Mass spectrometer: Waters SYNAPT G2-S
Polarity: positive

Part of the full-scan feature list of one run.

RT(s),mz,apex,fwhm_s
757,835.525,3.7e2,11
757,888.580,3.3e2,5
757,89.060,3.3e2,13
757,885.716,3.0e2,12
757,417.336,2.7e2,2
757,477.357,2.6e2,5
757,124.087,2.6e2,9
757,227.128,2.0e2,4
757,950.799,2.0e2,4
758,643.559,4.0e2,8
758,415.320,3.3e2,12
758,467.295,2.9e2,5
758,457.316,2.6e2,4
758,663.460,2.6e2,2
758,369.299,5.9e2,9
758,635.347,4.9e2,6
758,443.334,4.5e2,9
758,678.474,4.4e2,10
758,170.129,4.1e2,9
758,792.663,3.8e2,13
758,441.320,3.5e2,6
758,549.487,3.1e2,12
758,1033.366,1.9e2,4
759,347.315,6.2e2,8
759,565.314,5.0e2,20
759,839.561,4.9e2,17
759,547.403,4.6e2,4
759,647.289,3.9e2,7
759,523.282,3.3e2,3
759,625.364,2.7e2,4
759,284.296,2.7e2,10
759,615.498,5.7e2,16
759,603.292,4.7e2,7
759,794.683,4.4e2,11
759,787.591,4.1e2,4
759,301.141,3.8e2,20
759,928.734,3.3e2,5
759,598.489,3.3e2,10
759,299.258,3.0e2,10
759,850.501,2.7e2,4
759,449.254,2.4e2,8
759,385.308,1.8e2,7
759,619.320,5.8e2,5
759,627.300,5.6e2,4
759,628.603,2.9e2,9
759,372.349,2.7e2,6
759,791.557,2.4e2,7
759,511.189,2.2e2,9
761,502.375,5.6e2,9
761,663.447,2.7e2,12
761,521.340,2.6e2,9
761,385.292,4.5e2,9
761,441.325,3.9e2,6
761,383.310,3.8e2,4
761,584.325,3.5e2,7
761,384.338,3.5e2,7
761,631.495,3.1e2,7
761,508.308,2.7e2,8
761,623.324,2.6e2,8
761,965.810,2.3e2,5
762,601.520,6.1e2,7
762,835.531,5.2e2,20
762,512.416,4.3e2,6
762,124.087,3.4e2,5
762,540.446,2.7e2,6
762,567.325,2.7e2,7
762,722.597,2.1e2,7
764,503.373,2.7e2,6
765,927.540,5.1e2,7
765,468.382,3.8e2,7
765,407.337,3.2e2,10
765,552.502,2.7e2,8
765,929.536,2.2e2,5
765,929.752,1.9e2,7
765,187.144,5.0e2,13
765,327.234,4.8e2,8
765,923.564,3.9e2,5
765,296.297,3.6e2,6
765,908.526,3.4e2,6
765,943.702,3.2e2,8
765,838.547,3.0e2,5
765,1032.370,2.7e2,6
766,413.293,4.5e2,9
766,286.339,3.2e2,3
766,425.372,3.1e2,7
766,746.558,2.6e2,5
766,793.672,2.5e2,11
766,928.531,5.1e2,9
766,928.719,4.2e2,8
766,725.512,4.2e2,8
766,947.504,4.1e2,14
766,441.317,3.8e2,3
766,671.351,3.8e2,7
766,400.378,3.7e2,11
766,523.300,3.6e2,2
766,614.483,3.6e2,12
766,869.559,3.5e2,2
766,663.455,3.3e2,8
766,810.523,3.0e2,3
766,465.362,2.3e2,3
766,194.118,2.0e2,5
766,301.285,5.4e2,10
766,787.486,4.9e2,6
766,515.264,4.3e2,5
766,764.640,4.3e2,13
766,171.150,3.9e2,15
766,441.299,3.8e2,7
766,863.561,3.6e2,6
766,230.092,3.3e2,3
766,661.371,3.1e2,3
766,531.402,3.1e2,7
766,827.557,2.8e2,10
766,930.733,2.0e2,10
767,933.532,4.6e2,1
767,605.333,4.2e2,5
767,603.588,4.2e2,2
767,329.255,3.9e2,3
767,491.374,3.8e2,4
767,95.085,2.9e2,4
767,611.352,2.9e2,9
767,263.236,2.6e2,6
767,936.564,2.3e2,8
767,643.554,5.1e2,10
767,859.527,5.0e2,17
767,552.504,4.9e2,12
767,912.733,4.6e2,18
767,644.492,4.4e2,3
767,241.235,4.2e2,9
767,619.314,3.6e2,8
767,479.373,3.2e2,16
767,271.155,3.1e2,3
767,996.603,2.6e2,2
767,790.589,2.5e2,4
767,616.505,1.9e2,1
767,798.528,4.7e2,3
767,228.232,4.0e2,15
767,613.484,3.3e2,3
767,601.310,3.3e2,6
767,658.516,3.1e2,4
767,331.224,2.9e2,2
767,133.086,2.8e2,3
767,329.317,2.8e2,7
767,591.534,2.7e2,4
767,946.784,2.5e2,3
767,640.587,2.2e2,9
768,645.545,4.2e2,15
768,630.616,2.4e2,8
768,140.002,2.3e2,7
768,782.656,1.8e2,4
768,765.637,1.5e2,2
768,837.554,3.4e2,6
768,964.802,2.9e2,5
768,227.127,2.7e2,6
769,889.582,6.3e2,5
769,284.293,3.5e2,5
769,732.551,3.3e2,5
769,788.489,2.9e2,4
769,605.610,2.8e2,5
769,414.326,2.7e2,5
769,329.247,4.9e2,4
769,943.703,4.4e2,3
769,614.448,3.5e2,5
769,799.562,2.8e2,5
769,622.342,6.2e2,4
769,493.393,6.2e2,3
769,927.517,5.0e2,3
769,399.358,3.2e2,7
769,850.501,2.2e2,4
770,794.689,3.9e2,5
771,325.213,5.3e2,10
771,722.514,4.2e2,4
771,885.711,3.6e2,4
772,927.730,6.0e2,5
772,864.571,4.0e2,6
772,869.718,3.9e2,10
772,281.247,3.9e2,5
772,473.325,3.5e2,5
772,604.319,4.9e2,7
772,860.539,4.4e2,17
772,656.576,4.0e2,5
772,947.501,3.4e2,4
772,851.562,3.1e2,3
772,953.733,2.9e2,5
772,439.318,2.9e2,12
772,628.595,2.2e2,5
772,597.329,4.7e2,2
772,590.427,4.7e2,19
772,725.509,4.6e2,8
772,363.309,3.7e2,4
772,296.295,3.6e2,9
772,304.299,3.2e2,4
772,124.965,2.8e2,4
772,369.126,2.3e2,8
772,669.544,2.2e2,3
773,452.396,6.1e2,7
773,502.373,5.2e2,19
773,913.557,4.6e2,2
773,413.288,4.2e2,3
773,925.713,3.3e2,12
773,526.431,3.2e2,7
773,521.344,2.9e2,9
773,854.588,2.5e2,5
773,565.520,2.4e2,2
773,702.501,2.3e2,4
773,601.303,4.9e2,9
773,614.488,4.4e2,10
773,599.500,4.3e2,12
773,579.330,4.3e2,8
773,908.532,3.9e2,9
773,279.230,3.9e2,2
773,776.573,3.5e2,7
773,885.722,2.8e2,2
773,869.549,2.5e2,3
773,265.252,2.5e2,3
773,914.572,2.4e2,7
773,483.365,2.2e2,4
773,375.253,2.0e2,3
773,801.584,1.8e2,2
773,458.350,5.3e2,6
773,479.392,3.8e2,15
773,790.551,3.7e2,7
773,441.297,3.5e2,7
773,603.287,3.1e2,5
773,942.714,3.0e2,8
773,667.527,2.9e2,15
773,633.509,2.9e2,8
773,480.423,2.4e2,4
773,643.562,5.5e2,4
773,269.225,4.9e2,15
773,371.327,4.9e2,6
773,722.501,4.6e2,9
773,864.582,4.5e2,8
773,929.737,4.4e2,10
773,411.307,4.3e2,15
773,417.337,3.6e2,12
773,523.363,3.4e2,5
773,887.731,3.2e2,3
773,964.796,2.7e2,6
773,616.499,2.7e2,9
773,533.418,2.5e2,10
773,449.374,2.3e2,2
774,627.501,5.8e2,6
774,644.488,3.1e2,5
774,934.546,2.7e2,4
774,615.533,2.6e2,4
774,547.402,2.4e2,8
774,507.403,1.8e2,4
774,301.286,5.0e2,14
774,505.388,4.4e2,10
774,810.536,4.3e2,10
774,820.595,4.2e2,4
774,597.487,3.6e2,14
774,383.312,3.6e2,4
774,739.625,3.1e2,10
774,804.609,2.8e2,6
774,820.495,2.8e2,2
774,109.102,2.6e2,5
775,427.390,6.2e2,14
775,772.514,5.0e2,27
775,928.733,4.4e2,9
775,678.477,4.3e2,12
775,605.479,4.1e2,8
775,269.228,4.0e2,7
775,901.691,3.6e2,6
775,945.786,3.3e2,6
775,903.525,2.8e2,7
775,926.703,2.5e2,4
775,879.669,2.4e2,7
775,501.377,6.2e2,9
775,732.446,3.0e2,4
775,227.202,2.8e2,5
775,853.637,2.0e2,6
775,936.740,1.9e2,6
776,632.553,3.9e2,6
776,883.701,3.7e2,7
776,631.492,3.3e2,17
776,794.614,3.2e2,14
776,124.965,3.0e2,10
776,604.595,2.8e2,4
776,799.573,2.7e2,6
778,947.799,5.1e2,13
778,863.560,4.0e2,6
778,835.643,3.9e2,6
778,965.807,3.1e2,19
778,347.316,2.5e2,4
778,665.543,2.3e2,5
779,441.321,5.3e2,6
779,683.502,3.1e2,13
779,726.519,2.3e2,7
779,788.604,2.0e2,8
779,399.326,4.3e2,11
779,797.637,3.3e2,7
779,722.590,1.9e2,5
779,601.514,6.1e2,2
779,552.502,5.7e2,8
779,630.620,3.5e2,11
779,605.331,3.1e2,8
779,545.402,3.1e2,8
779,281.247,3.0e2,6
780,286.338,3.7e2,8
780,937.576,3.1e2,8
780,733.553,3.0e2,6
780,924.565,2.7e2,5
780,964.783,2.4e2,5
780,513.370,2.2e2,4
780,903.729,2.1e2,5
780,929.550,4.1e2,3
780,817.574,2.8e2,7
780,561.387,2.8e2,7
780,468.391,2.3e2,6
781,512.419,5.0e2,7
781,325.214,4.2e2,2
781,580.528,3.8e2,20
781,195.123,3.3e2,11
781,935.559,3.3e2,3
781,787.598,2.9e2,9
781,261.128,2.5e2,3
781,834.516,6.2e2,5
781,465.357,5.8e2,14
781,907.530,5.7e2,9
781,725.517,5.2e2,4
781,565.313,3.7e2,4
781,820.606,3.7e2,8
781,531.402,2.9e2,11
781,963.789,2.6e2,2
782,826.566,4.7e2,11
782,619.316,4.6e2,14
782,732.544,4.4e2,17
782,507.308,4.2e2,5
782,452.393,4.0e2,4
782,629.482,3.9e2,11
782,953.739,3.8e2,6
782,885.717,3.8e2,7
782,265.252,3.7e2,4
782,337.275,3.5e2,15
782,710.586,3.2e2,3
782,604.329,2.8e2,3
782,837.647,2.6e2,4
782,343.266,2.6e2,3
782,647.560,2.3e2,3
782,413.266,4.4e2,8
782,688.521,4.3e2,5
782,923.561,4.0e2,13
782,738.633,3.6e2,3
782,170.129,3.5e2,12
782,955.742,3.4e2,3
782,664.460,3.3e2,4
782,863.568,2.9e2,7
782,424.364,2.8e2,2
782,136.062,2.0e2,2
783,333.278,6.1e2,8
783,503.375,3.8e2,5
783,841.580,3.8e2,32
783,347.313,3.6e2,2
783,943.692,3.2e2,4
783,449.256,3.0e2,3
783,790.566,2.4e2,4
783,589.483,5.9e2,13
783,350.255,5.2e2,11
783,629.507,4.8e2,14
783,602.588,4.6e2,4
783,925.712,4.3e2,4
783,592.501,3.2e2,3
783,524.366,2.8e2,2
783,977.772,2.1e2,6
783,928.716,5.7e2,7
783,187.145,4.1e2,10
783,640.586,3.9e2,8
783,869.550,3.8e2,5
783,913.741,3.6e2,5
783,950.806,2.4e2,4
784,883.700,4.9e2,7
784,296.295,4.6e2,7
784,599.494,4.5e2,4
784,585.478,4.4e2,9
784,479.373,4.3e2,12
784,949.508,3.9e2,7
784,372.347,3.8e2,3
784,910.723,3.7e2,9
784,363.309,3.7e2,12
784,927.696,3.4e2,3
784,628.603,3.3e2,7
784,765.642,2.7e2,3
784,644.399,2.4e2,2
784,814.507,2.3e2,6
784,576.506,6.0e2,20
784,716.553,4.3e2,4
784,602.580,4.2e2,3
784,943.708,4.1e2,6
784,927.547,4.0e2,2
784,1032.346,3.6e2,5
784,941.703,3.6e2,14
784,598.335,3.4e2,8
784,614.490,3.3e2,6
784,904.757,3.2e2,3
784,630.624,2.9e2,4
784,329.317,2.5e2,7
784,351.254,2.3e2,4
784,804.606,1.9e2,3
784,656.548,3.7e2,3
